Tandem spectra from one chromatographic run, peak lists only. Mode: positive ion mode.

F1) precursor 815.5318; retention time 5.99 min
107.9651	100
110.1095	88
132.9568	92
226.9507	100
343.2120	85
363.1961	98
372.1746	90
460.8867	98
485.8052	98
501.6032	92
601.0944	81
671.0712	88
760.8986	92
812.5685	83

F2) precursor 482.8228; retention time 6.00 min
161.0981	64
209.1148	64
253.1512	80
274.1505	66
276.1144	74
291.2358	100
323.0632	65
350.1853	68
371.1662	82
402.6535	66
460.7628	65
466.2166	66
474.8030	69
481.1452	71

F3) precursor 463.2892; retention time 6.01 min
171.0990	31
182.0773	33
209.1139	31
221.1378	28
309.1892	29
365.1474	43
389.2116	39
417.1364	35
424.1862	34
442.1992	35
443.1471	37
460.2663	100
460.7856	29
461.2889	42

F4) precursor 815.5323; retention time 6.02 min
226.9546	100
372.1588	83
433.9914	75
440.1528	98
477.1111	69
527.1136	71
543.1144	83
654.3956	86
661.0505	73
751.1581	66
786.0284	86
812.2820	64
812.5656	68
812.7642	73

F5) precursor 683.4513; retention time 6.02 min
127.0284	72
136.0839	61
155.0732	62
170.0879	61
199.0908	77
258.1564	86
371.1843	100
376.1890	61
398.8407	66
520.1375	73
589.7361	81
661.9821	70
680.4755	61
681.4772	62

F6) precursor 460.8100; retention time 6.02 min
134.0972	58
199.1033	54
243.1520	65
254.9912	58
279.2145	59
300.8185	67
325.0223	55
379.0894	61
389.2209	100
389.7230	66
392.8780	64
400.7506	63
424.1809	58
439.6936	64

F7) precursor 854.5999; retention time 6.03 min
121.0668	29
133.0851	53
191.1040	29
247.2109	36
291.2303	84
371.1639	48
699.7016	31
742.9940	32
780.5203	31
785.3145	30
791.2032	33
810.0490	35
814.4330	33
854.5941	100

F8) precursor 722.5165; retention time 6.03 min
133.0828	22
165.0878	20
303.1354	22
397.2486	22
424.8902	19
424.9846	21
518.7723	21
574.1014	19
627.2797	19
631.8027	19
635.9216	25
645.7195	19
669.5145	22
722.5145	100

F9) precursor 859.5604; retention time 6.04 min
135.0021	81
177.1304	68
287.1476	81
330.9038	63
371.1630	66
373.1693	63
568.8356	90
719.8583	74
762.8040	66
787.0446	65
803.0640	90
844.9031	100
855.6177	66
857.4651	71

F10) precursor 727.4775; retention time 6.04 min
142.0561	85
171.0574	100
243.1118	93
243.9378	80
369.2126	87
369.9319	96
372.1436	85
507.2745	76
560.3104	76
564.7896	98
582.3705	81
627.3398	91
639.7817	78
641.3431	76

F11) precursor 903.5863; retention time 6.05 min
120.8589	88
218.9172	74
226.9491	69
289.1000	100
341.1466	75
439.1682	69
538.0760	79
545.7706	79
550.8030	97
592.1019	70
747.1878	79
747.3401	66
837.4117	95
900.6044	82

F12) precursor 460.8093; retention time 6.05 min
127.0397	40
135.0529	40
220.9357	36
289.2624	41
291.2314	39
331.1102	56
389.2200	100
389.7215	43
407.1340	40
423.1120	37
452.2661	45
453.3006	60
458.5482	48
459.2473	38

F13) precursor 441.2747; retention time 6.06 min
144.0770	28
188.1038	27
193.1066	29
221.1389	43
227.1431	26
367.2030	49
371.1648	65
400.4084	27
402.9889	29
430.2769	44
430.7783	41
438.2526	72
438.7555	100
439.2639	45

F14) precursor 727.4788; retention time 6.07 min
175.0943	57
244.1338	68
285.1280	68
315.1926	53
375.1994	52
376.2125	49
463.0165	51
523.0966	49
540.5579	54
561.7812	56
620.2773	60
648.0685	68
672.8248	53
723.4978	100

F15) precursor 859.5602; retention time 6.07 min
107.9671	77
133.0875	94
133.9844	67
249.1874	73
393.9243	79
597.3968	71
731.3782	64
734.5622	74
772.6685	70
828.7562	70
830.4872	100
840.7842	64
857.4030	71
857.4554	64

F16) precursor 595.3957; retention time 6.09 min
226.9483	33
228.1310	39
298.2771	32
309.1944	33
350.1965	32
356.0112	32
372.1670	33
419.2408	36
419.7585	53
469.2390	45
484.8671	32
571.8063	39
592.6594	34
593.3530	100

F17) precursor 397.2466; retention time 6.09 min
121.0714	42
133.0922	47
177.1226	38
199.1288	36
210.1763	33
216.9257	42
218.0056	32
231.1103	35
308.9180	32
316.2040	40
329.9202	40
330.8896	34
394.7250	100
395.2311	67

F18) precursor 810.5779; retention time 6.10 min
103.0535	83
147.0807	81
189.1315	78
200.0932	84
200.9555	72
207.1380	91
243.9412	88
247.2009	100
261.2129	83
273.1333	76
348.3333	76
555.1976	81
711.8513	79
768.4431	79

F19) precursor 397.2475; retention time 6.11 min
133.0844	29
138.0621	19
189.7751	22
209.1188	22
301.1358	36
301.2642	19
347.0716	19
349.0690	19
373.7155	19
386.7101	19
394.2267	100
394.7331	35
395.2297	49
395.7383	26

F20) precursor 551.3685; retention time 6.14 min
125.9876	64
155.0707	59
171.0594	52
184.1225	68
199.0903	100
214.1179	54
214.9223	57
218.0729	58
267.1736	53
305.1552	57
388.7159	63
397.2328	65
425.2326	73
549.3344	74

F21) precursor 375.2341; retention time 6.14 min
147.0781	54
177.1144	71
194.0201	44
209.1157	44
288.9240	43
296.8795	44
326.1893	75
371.1728	56
372.2151	100
372.3469	46
372.7151	99
372.7694	58
373.2262	55
373.7202	66

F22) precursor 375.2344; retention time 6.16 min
99.0487	39
215.1149	46
228.1067	46
259.9693	37
288.1600	38
301.1499	38
317.2129	59
329.1792	52
350.6915	47
371.8095	42
372.2144	76
372.7173	59
373.2208	100
373.7170	45

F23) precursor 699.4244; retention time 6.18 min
226.9488	35
268.9920	37
289.1543	35
291.2357	43
371.1578	100
372.2091	39
385.1777	38
430.9214	39
469.1860	39
546.9850	36
628.8713	36
654.1621	36
655.3752	46
672.3450	36

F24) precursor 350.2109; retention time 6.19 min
163.0284	61
165.0828	61
183.0858	84
193.0517	73
204.9356	61
207.0520	100
232.8864	68
248.2554	58
251.0758	61
277.0974	79
291.9561	87
300.9158	77
335.2185	73
348.2589	73

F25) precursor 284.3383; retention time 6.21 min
64.0693	83
155.0487	69
156.1732	72
158.9609	76
172.0559	69
184.1754	84
189.0439	100
191.1814	62
265.0737	66

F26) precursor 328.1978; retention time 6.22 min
123.1119	63
133.9822	85
152.0576	88
171.0966	83
185.1678	100
188.1094	97
197.0814	87
207.0635	68
218.0967	72
225.0696	67
265.1190	68
267.2651	70
299.0544	77
304.2803	67

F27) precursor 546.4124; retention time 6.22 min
90.0442	22
177.1221	23
211.1381	21
243.1245	21
247.2161	20
287.1412	22
353.1746	23
359.2138	21
366.1528	20
419.1676	22
475.5049	26
512.8254	23
529.3766	100
530.3690	59

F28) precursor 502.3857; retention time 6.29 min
121.9640	41
134.0941	32
147.0757	32
177.1125	31
188.0572	33
279.0482	31
331.1933	32
359.2047	46
379.1552	52
421.2205	45
456.1987	31
485.3480	100
485.8879	32
486.3477	47

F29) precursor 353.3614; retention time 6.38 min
95.0885	98
121.0668	82
139.1115	71
163.1070	86
227.1234	79
228.1427	100
232.9347	73
240.0866	80
278.0154	88
287.9978	73
290.2480	73
301.0014	88
304.9015	75
314.1228	88

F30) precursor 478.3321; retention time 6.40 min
149.0953	43
188.9178	44
290.0649	48
340.1547	44
377.2665	49
397.1652	66
419.1790	49
433.1859	69
434.2628	88
435.2652	100
448.2724	42
450.2841	43
456.6663	43
457.1682	44

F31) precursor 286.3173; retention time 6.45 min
103.0757	10
156.0985	14
161.0652	14
173.1512	11
187.1633	13
207.1378	11
214.9167	10
220.9299	11
239.1319	12
244.9179	11
266.2736	11
284.1107	11
284.1590	27
284.3284	100

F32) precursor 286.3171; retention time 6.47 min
75.9573	10
121.1035	12
135.0506	10
205.1035	10
222.0611	10
224.1090	11
236.1010	11
254.1118	14
274.0711	11
283.8792	10
284.1640	100
284.2380	13
284.2924	16
284.3318	70

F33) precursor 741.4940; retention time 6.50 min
185.0783	70
243.1242	96
293.2223	74
313.9396	77
317.1351	77
343.1823	81
375.2519	100
379.2097	68
385.2400	70
440.1739	77
466.8825	74
678.3953	70
681.7529	75
738.4757	70

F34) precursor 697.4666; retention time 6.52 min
226.9505	93
328.9089	59
385.1783	83
386.1734	100
424.8937	56
428.1128	60
480.5518	55
522.1870	56
584.8613	55
601.7338	58
633.4208	67
659.9314	55
669.2476	57
694.9836	55

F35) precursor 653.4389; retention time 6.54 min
200.0974	47
216.9168	53
226.9528	76
277.1338	48
340.1881	49
385.1801	93
515.6862	60
522.5143	52
541.7893	70
571.9536	57
644.3707	50
650.4450	49
651.4203	100
651.4586	87

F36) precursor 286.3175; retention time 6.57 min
113.0312	29
135.0505	27
151.9668	35
172.1029	38
187.0165	26
213.0538	37
214.0891	32
220.9324	21
243.1648	35
265.1547	27
268.2961	33
269.2207	30
284.1681	35
284.3314	100

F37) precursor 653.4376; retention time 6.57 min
134.9999	54
226.9540	56
271.1571	54
301.1677	53
375.2429	52
385.1728	100
388.1361	46
433.9879	46
471.1323	48
495.8661	56
583.1207	71
621.3787	71
650.4645	56
651.5186	53

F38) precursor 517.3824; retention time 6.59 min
305.9135	63
342.2137	97
363.3669	88
373.0812	58
385.1793	71
403.1330	63
415.1924	58
436.1629	60
442.0090	62
477.1814	68
493.2859	100
505.9895	62
514.2911	60
514.8282	69

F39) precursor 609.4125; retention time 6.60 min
158.9609	78
269.1553	88
280.0668	84
305.1661	92
386.2604	78
437.1942	80
437.7477	100
469.2466	82
494.8252	88
502.1249	86
509.2625	82
557.8031	78
606.3979	82
606.4355	90

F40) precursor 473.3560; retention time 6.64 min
226.9542	36
232.0944	35
266.1340	33
291.8643	31
306.8961	34
337.2217	31
383.7924	31
441.1766	43
451.2685	31
470.1175	31
470.2812	71
470.7887	100
471.0389	40
471.2809	63

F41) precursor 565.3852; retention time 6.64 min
123.1184	44
158.9683	52
171.0626	44
188.0652	47
195.0000	58
221.9368	49
298.1911	40
322.8808	42
340.2322	48
350.9006	39
370.1770	44
430.9067	49
509.1904	50
562.4050	100

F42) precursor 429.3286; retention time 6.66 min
128.0488	45
226.9486	57
317.2272	33
317.3300	35
319.1863	37
331.1717	31
352.2174	36
354.1809	39
371.1664	39
385.1732	63
426.2619	100
426.7655	97
427.2111	33
427.2617	57

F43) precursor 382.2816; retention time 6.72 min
135.1199	42
144.0290	51
172.1104	37
193.9812	43
214.1848	46
233.1959	39
293.1708	40
295.1914	36
317.1738	42
341.2072	100
342.2085	38
372.8000	50
377.2007	44
380.2376	49

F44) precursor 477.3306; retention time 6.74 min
132.9910	34
171.0547	29
256.2065	29
279.9132	29
289.0728	26
366.2970	100
367.3082	53
374.2771	26
395.1137	31
405.1687	32
420.1942	28
429.2783	26
452.8641	27
475.3124	37

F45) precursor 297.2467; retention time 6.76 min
95.0828	49
105.0713	68
119.0844	59
162.9979	61
183.1504	69
186.9946	58
192.0600	70
212.9171	51
230.9831	64
258.2782	100
261.1613	54
263.9989	52
266.0886	51
295.2598	52

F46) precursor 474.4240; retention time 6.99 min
127.0395	98
171.0598	100
188.0612	92
199.0919	88
232.1304	90
258.9850	87
269.9813	81
291.1231	75
315.1806	75
369.1318	79
387.1517	85
393.1635	94
405.1563	79
428.1900	73

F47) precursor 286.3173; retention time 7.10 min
127.1092	27
134.9095	24
139.1467	22
171.0677	33
191.1095	26
219.9045	27
220.9321	33
224.8782	23
236.1438	27
248.7789	24
268.2988	29
269.3026	25
276.7195	27
284.3288	100

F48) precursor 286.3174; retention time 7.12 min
95.0866	12
122.9351	16
151.1874	15
201.0822	12
219.0231	14
220.9320	27
222.2420	16
225.1797	14
247.2152	13
268.3037	20
269.0994	13
284.2481	13
284.2924	28
284.3305	100

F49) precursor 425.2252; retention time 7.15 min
220.9269	60
288.9225	100
292.9020	56
294.1942	57
296.9345	63
311.2538	77
333.2973	67
337.2288	62
339.2820	58
365.2010	98
379.9812	70
380.9127	83
385.1786	79
423.0383	58

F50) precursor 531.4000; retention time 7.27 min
158.9706	49
189.0655	54
226.9509	100
292.8132	52
345.1201	49
345.9228	53
415.1917	52
420.1289	52
422.1053	58
449.2589	48
462.8747	73
482.8047	52
529.0662	80
529.3112	91

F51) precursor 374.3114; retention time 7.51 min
128.1097	40
128.9828	41
138.0644	43
229.0606	57
270.1977	46
273.3273	40
285.1852	43
328.2234	56
329.2229	43
335.1493	54
344.2228	41
353.1744	45
362.9079	45
372.1591	100

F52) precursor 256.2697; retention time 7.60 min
95.0867	79
114.0894	75
125.1316	73
141.1588	79
142.1251	90
143.1518	83
153.1293	100
154.0887	81
188.1476	75
189.1604	100
213.9203	77
245.7816	73

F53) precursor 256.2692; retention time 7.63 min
132.9729	69
147.1097	63
160.1221	100
163.9394	68
178.9949	73
188.9852	63
195.9266	73
196.0965	68
200.2030	63
200.9950	70
213.0567	77
213.9261	66
223.0322	63
240.9790	70

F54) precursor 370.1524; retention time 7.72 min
107.0488	17
173.0986	16
177.0667	18
209.1272	16
244.0278	15
258.1595	15
282.1382	24
310.1207	43
338.1134	100
338.1647	17
339.1209	39
348.1619	16
367.2348	25
368.2322	17

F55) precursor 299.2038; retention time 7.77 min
107.9670	87
123.1183	100
149.1002	98
185.0375	81
214.9106	83
219.1939	91
220.2152	93
237.2249	89
238.2217	94
238.2432	83
249.1149	87
259.2735	87
266.9134	98
283.1989	85

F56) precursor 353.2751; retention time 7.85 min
111.1162	59
160.1347	58
250.1465	79
269.0965	62
277.1935	62
288.9185	82
313.2878	100
329.0099	61
331.3085	94
333.2852	65
335.2996	87
351.1840	84
351.2101	62
351.3444	62

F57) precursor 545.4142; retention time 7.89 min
199.0389	100
216.9168	82
293.1747	75
315.1997	75
329.2084	81
366.9221	75
395.2288	79
464.3064	84
476.2426	75
480.7480	75
487.3503	79
507.4944	91
508.0127	97
541.8125	75

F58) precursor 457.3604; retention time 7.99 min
187.9646	89
192.0186	100
249.1874	75
249.8601	92
252.9871	72
323.2277	74
329.7068	98
350.1815	72
369.3199	72
399.2147	66
404.8727	66
440.2116	75
455.3380	87

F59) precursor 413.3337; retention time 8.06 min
217.1191	80
226.1336	82
227.8455	89
229.1059	75
243.7889	88
270.8982	80
286.8411	73
333.2249	79
334.1591	79
337.2364	77
346.2454	75
388.8577	100
389.2581	77
411.2637	89

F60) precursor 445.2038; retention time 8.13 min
141.1611	62
162.8532	46
175.0365	51
226.9503	100
301.2297	74
323.2278	49
332.9089	69
333.2358	57
337.2473	51
386.1782	51
398.7220	68
416.9743	51
429.0479	51
442.2726	59

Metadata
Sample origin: Cyanobacteria
Acquired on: maXis
Preparation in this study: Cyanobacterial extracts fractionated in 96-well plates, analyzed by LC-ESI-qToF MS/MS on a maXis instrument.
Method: LC-ESI-qToF MS/MS, maXis
Study: Cyanobacteria
Repository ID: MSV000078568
